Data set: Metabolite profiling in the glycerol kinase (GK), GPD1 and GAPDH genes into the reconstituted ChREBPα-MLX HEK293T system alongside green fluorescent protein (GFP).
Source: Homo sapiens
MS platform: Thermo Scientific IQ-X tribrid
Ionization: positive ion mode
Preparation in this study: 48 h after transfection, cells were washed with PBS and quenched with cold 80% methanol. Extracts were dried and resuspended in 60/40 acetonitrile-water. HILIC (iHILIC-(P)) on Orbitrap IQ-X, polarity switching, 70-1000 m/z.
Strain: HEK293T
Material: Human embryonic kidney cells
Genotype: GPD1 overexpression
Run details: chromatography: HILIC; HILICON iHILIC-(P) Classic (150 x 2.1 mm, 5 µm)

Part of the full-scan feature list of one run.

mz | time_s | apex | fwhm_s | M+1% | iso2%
74.097 | 818 | 6.9e5 | 23 | - | -
74.097 | 829 | 7.1e5 | 16 | - | -
74.097 | 854 | 7.0e5 | 31 | - | -
208.939 | 893 | 1.8e6 | 19 | 1 | 1
234.918 | 898 | 8.7e6 | 20 | 2 | -
168.946 | 898 | 8.4e6 | 22 | - | -
274.911 | 898 | 7.6e6 | 17 | - | -
340.883 | 898 | 4.1e6 | 17 | 3 | 2
380.876 | 898 | 2.6e6 | 16 | 3 | 2
446.847 | 898 | 1.8e6 | 14 | - | -
318.901 | 898 | 1.3e6 | 17 | 4 | 2
486.840 | 898 | 1.2e6 | 14 | 5 | 3
552.812 | 898 | 1.1e6 | 13 | 6 | -
128.954 | 906 | 2.1e7 | 20 | 1 | -
250.892 | 906 | 7.2e6 | 8 | 2 | 7
290.885 | 906 | 5.7e6 | 9 | 2 | 6
356.857 | 906 | 2.9e6 | 8 | 3 | 7
78.956 | 906 | 2.6e6 | 6 | - | -
396.850 | 906 | 1.9e6 | 8 | 3 | 7
462.821 | 906 | 1.1e6 | 9 | 4 | 8
478.795 | 906 | 1.0e6 | 8 | 4 | 15
334.875 | 906 | 9.1e5 | 9 | 4 | 7
224.913 | 906 | 8.8e5 | 11 | - | -
144.928 | 907 | 1.9e7 | 11 | 1 | 8
184.920 | 907 | 6.8e6 | 9 | 1 | 7
372.831 | 907 | 1.8e6 | 9 | 3 | 13
412.824 | 907 | 1.3e6 | 8 | 4 | 16
266.866 | 909 | 5.0e6 | 9 | 2 | 13
306.859 | 909 | 3.4e6 | 7 | 3 | 13
78.956 | 909 | 3.1e6 | 11 | - | -
388.805 | 909 | 1.1e6 | 9 | 3 | 22
428.798 | 909 | 8.5e5 | 9 | 4 | 21
494.769 | 909 | 7.0e5 | 7 | 5 | 21
350.849 | 909 | 6.7e5 | 7 | 3 | 14
94.930 | 910 | 5.4e6 | 9 | - | -
200.894 | 910 | 5.2e6 | 9 | 1 | 13
322.833 | 910 | 2.4e6 | 9 | 2 | 20
160.902 | 912 | 1.4e7 | 12 | 1 | 15
282.840 | 912 | 3.9e6 | 9 | 2 | 19
338.807 | 912 | 1.3e6 | 8 | 2 | 26
404.779 | 912 | 7.0e5 | 9 | 3 | 28
94.930 | 913 | 6.7e6 | 9 | - | -
216.868 | 913 | 3.2e6 | 11 | 1 | 20
298.814 | 913 | 2.6e6 | 11 | 2 | 26
176.876 | 915 | 9.2e6 | 12 | 1 | 22
96.928 | 915 | 1.2e6 | 14 | - | -
354.781 | 915 | 6.9e5 | 9 | 3 | 33
94.930 | 916 | 6.0e6 | 8 | - | -
232.842 | 916 | 9.3e5 | 11 | - | -
314.788 | 916 | 7.9e5 | 9 | 2 | 34
74.097 | 942 | 8.1e5 | 11 | - | -
116.071 | 944 | 8.2e5 | 166 | - | -
74.097 | 946 | 8.8e5 | 24 | - | -
74.097 | 955 | 8.9e5 | 13 | - | -
118.086 | 968 | 1.2e6 | 159 | 5 | -
74.097 | 975 | 9.1e5 | 23 | - | -
74.097 | 996 | 8.7e5 | 23 | - | -
74.097 | 1009 | 9.0e5 | 13 | - | -
74.097 | 1019 | 8.2e5 | 7 | - | -
74.097 | 1029 | 7.7e5 | 8 | - | -
74.097 | 1038 | 8.2e5 | 16 | - | -
74.097 | 1047 | 8.1e5 | 8 | - | -
74.097 | 1056 | 7.5e5 | 16 | - | -
74.097 | 1066 | 6.8e5 | 10 | - | -
